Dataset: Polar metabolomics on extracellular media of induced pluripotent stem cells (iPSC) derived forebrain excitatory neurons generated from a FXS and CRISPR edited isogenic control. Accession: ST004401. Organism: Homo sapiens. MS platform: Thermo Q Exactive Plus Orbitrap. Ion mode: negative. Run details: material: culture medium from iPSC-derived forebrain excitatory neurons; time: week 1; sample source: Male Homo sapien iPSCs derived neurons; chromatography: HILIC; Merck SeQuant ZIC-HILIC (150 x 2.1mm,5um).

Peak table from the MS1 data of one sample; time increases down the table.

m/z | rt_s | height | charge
71.012 | 844 | 3.4e4 | -
308.127 | 844 | 3.0e4 | -
93.019 | 844 | 3.0e4 | -
174.049 | 844 | 2.9e4 | -
117.020 | 845 | 1.7e5 | -
156.056 | 845 | 1.2e5 | -
146.046 | 845 | 7.4e4 | -
188.046 | 845 | 4.5e4 | -
122.054 | 845 | 4.5e4 | -
152.082 | 845 | 3.3e4 | -
238.085 | 845 | 3.2e4 | -
118.932 | 847 | 4.1e4 | -
164.939 | 847 | 3.2e4 | -
128.071 | 847 | 3.0e4 | -
173.082 | 850 | 1.9e5 | -
188.057 | 850 | 1.8e5 | -
138.066 | 850 | 1.7e5 | -
97.039 | 850 | 1.6e5 | -
183.067 | 850 | 1.3e5 | -
203.093 | 850 | 9.6e4 | -
176.082 | 850 | 8.3e4 | -
201.089 | 850 | 5.7e4 | -
119.035 | 850 | 5.6e4 | -
197.083 | 850 | 5.5e4 | -
172.976 | 850 | 5.1e4 | -
215.068 | 850 | 4.9e4 | -
93.045 | 850 | 4.9e4 | -
149.082 | 850 | 4.5e4 | -
103.039 | 850 | 4.3e4 | -
204.077 | 850 | 4.3e4 | -
189.089 | 850 | 4.2e4 | -
248.079 | 850 | 3.6e4 | -
206.046 | 850 | 3.5e4 | -
208.062 | 850 | 3.2e4 | -
233.104 | 850 | 3.1e4 | -
253.121 | 850 | 3.0e4 | -
198.078 | 851 | 2.3e5 | -
116.024 | 851 | 2.1e5 | -
146.071 | 851 | 2.1e5 | -
216.089 | 851 | 2.1e5 | -
201.078 | 851 | 2.0e5 | -
117.020 | 851 | 2.0e5 | -
158.046 | 851 | 2.0e5 | -
94.003 | 851 | 1.9e5 | -
214.073 | 851 | 1.8e5 | -
184.062 | 851 | 1.8e5 | -
166.061 | 851 | 1.7e5 | -
108.055 | 851 | 1.6e5 | -
210.078 | 851 | 1.6e5 | -
135.030 | 851 | 1.5e5 | -
174.066 | 851 | 1.5e5 | -
205.073 | 851 | 1.5e5 | -
213.089 | 851 | 1.4e5 | -
147.030 | 851 | 1.4e5 | -
140.046 | 851 | 1.3e5 | -
134.071 | 851 | 1.3e5 | -
161.082 | 851 | 1.3e5 | -
160.062 | 851 | 1.2e5 | -
159.030 | 851 | 1.2e5 | -
196.062 | 851 | 1.2e5 | -
89.013 | 851 | 1.2e5 | -
158.035 | 851 | 1.2e5 | -
200.094 | 851 | 1.2e5 | -
193.072 | 851 | 1.1e5 | -
199.062 | 851 | 1.1e5 | -
241.084 | 851 | 1.1e5 | -
135.067 | 851 | 1.1e5 | -
169.051 | 851 | 1.1e5 | -
174.078 | 851 | 1.1e5 | -
212.094 | 851 | 1.1e5 | -
142.040 | 851 | 1.1e5 | -
137.046 | 851 | 1.1e5 | -
191.093 | 851 | 1.1e5 | -
164.082 | 851 | 1.0e5 | -
176.057 | 851 | 9.9e4 | -
98.035 | 851 | 9.8e4 | -
96.055 | 851 | 9.6e4 | -
118.004 | 851 | 9.5e4 | -
79.029 | 851 | 9.2e4 | -
229.084 | 851 | 9.2e4 | -
199.073 | 851 | 9.1e4 | -
76.003 | 851 | 9.0e4 | -
162.030 | 851 | 9.0e4 | -
143.035 | 851 | 8.9e4 | -
180.077 | 851 | 8.7e4 | -
170.046 | 851 | 8.6e4 | -
127.050 | 851 | 8.5e4 | -
104.024 | 851 | 8.3e4 | -
149.035 | 851 | 8.3e4 | -
218.068 | 851 | 8.1e4 | -
190.062 | 851 | 7.5e4 | -
84.019 | 851 | 7.3e4 | -
189.041 | 851 | 7.2e4 | -
219.088 | 851 | 6.9e4 | -
242.105 | 851 | 6.9e4 | -
94.040 | 851 | 6.8e4 | -
97.003 | 851 | 6.7e4 | -
215.093 | 851 | 6.5e4 | -
115.014 | 851 | 6.5e4 | -
108.032 | 851 | 6.3e4 | -
117.045 | 851 | 6.2e4 | -
207.088 | 851 | 6.2e4 | -
144.019 | 851 | 6.0e4 | -
155.045 | 851 | 5.9e4 | -
253.084 | 851 | 5.9e4 | -
192.077 | 851 | 5.8e4 | -
218.104 | 851 | 5.7e4 | -
267.100 | 851 | 5.7e4 | -
126.019 | 851 | 5.6e4 | -
197.057 | 851 | 5.4e4 | -
135.038 | 851 | 5.2e4 | -
178.073 | 851 | 5.2e4 | -
180.041 | 851 | 5.1e4 | -
215.057 | 851 | 5.1e4 | -
187.073 | 851 | 5.0e4 | -
72.992 | 851 | 5.0e4 | -
182.056 | 851 | 4.9e4 | -
186.067 | 851 | 4.8e4 | -
112.003 | 851 | 4.8e4 | -
174.041 | 851 | 4.7e4 | -
164.057 | 851 | 4.6e4 | -
206.068 | 851 | 4.6e4 | -
271.095 | 851 | 4.5e4 | -
221.068 | 851 | 4.5e4 | -
238.073 | 851 | 4.4e4 | -
231.100 | 851 | 4.3e4 | -
84.027 | 851 | 4.3e4 | -
127.014 | 851 | 4.1e4 | -
268.096 | 851 | 4.1e4 | -
153.066 | 851 | 4.1e4 | -
123.066 | 851 | 3.9e4 | -
94.037 | 851 | 3.8e4 | -
170.072 | 851 | 3.8e4 | -
192.088 | 851 | 3.8e4 | -
167.045 | 851 | 3.7e4 | -
168.077 | 851 | 3.7e4 | -
252.089 | 851 | 3.7e4 | -
201.041 | 851 | 3.7e4 | -
257.079 | 851 | 3.5e4 | -
270.111 | 851 | 3.5e4 | -
199.098 | 851 | 3.4e4 | -
165.030 | 851 | 2.9e4 | -
102.018 | 851 | 2.9e4 | -
96.044 | 851 | 2.9e4 | -
259.095 | 851 | 4.2e4 | -
217.084 | 853 | 5.4e4 | -
181.051 | 853 | 5.4e4 | -
141.020 | 853 | 5.1e4 | -
71.012 | 853 | 4.5e4 | -
216.052 | 853 | 4.2e4 | -
260.115 | 853 | 3.0e4 | -
269.080 | 853 | 2.9e4 | -
74.992 | 854 | 2.3e5 | -
213.186 | 854 | 4.4e4 | -
185.118 | 857 | 3.3e4 | -
117.019 | 860 | 1.4e5 | -
172.070 | 860 | 5.7e4 | -
187.098 | 860 | 4.2e4 | -
121.059 | 860 | 3.9e4 | -
280.906 | 860 | 3.7e4 | -
116.923 | 860 | 3.5e4 | -
75.993 | 860 | 3.4e4 | -
83.013 | 860 | 3.4e4 | -
197.046 | 860 | 3.4e4 | -
160.892 | 861 | 3.3e4 | -
197.057 | 861 | 3.1e4 | -
156.894 | 861 | 2.9e4 | -
151.075 | 864 | 3.9e4 | -
163.039 | 864 | 3.5e4 | -
199.133 | 866 | 3.2e4 | -
117.019 | 870 | 1.7e5 | -
97.003 | 870 | 7.6e4 | -
153.030 | 870 | 6.8e4 | -
174.041 | 870 | 6.6e4 | -
115.014 | 870 | 5.9e4 | -
220.084 | 870 | 4.8e4 | -
188.046 | 870 | 4.8e4 | -
206.068 | 870 | 4.8e4 | -
215.057 | 870 | 4.5e4 | -
127.014 | 870 | 4.4e4 | -
93.045 | 870 | 4.4e4 | -
72.992 | 870 | 4.1e4 | -
92.013 | 870 | 4.0e4 | -
180.041 | 870 | 3.8e4 | -
139.061 | 870 | 3.6e4 | -
181.051 | 870 | 3.4e4 | -
153.066 | 870 | 3.4e4 | -
187.081 | 870 | 3.4e4 | -
152.082 | 870 | 3.3e4 | -
227.106 | 870 | 3.2e4 | -
106.036 | 870 | 3.2e4 | -
188.082 | 870 | 3.0e4 | -
213.186 | 870 | 3.0e4 | -
122.071 | 870 | 3.0e4 | -
131.060 | 870 | 2.9e4 | -
94.003 | 871 | 1.9e5 | -
178.073 | 871 | 5.9e4 | -
215.068 | 871 | 4.3e4 | -
117.020 | 873 | 1.1e5 | -
76.003 | 873 | 6.4e4 | -
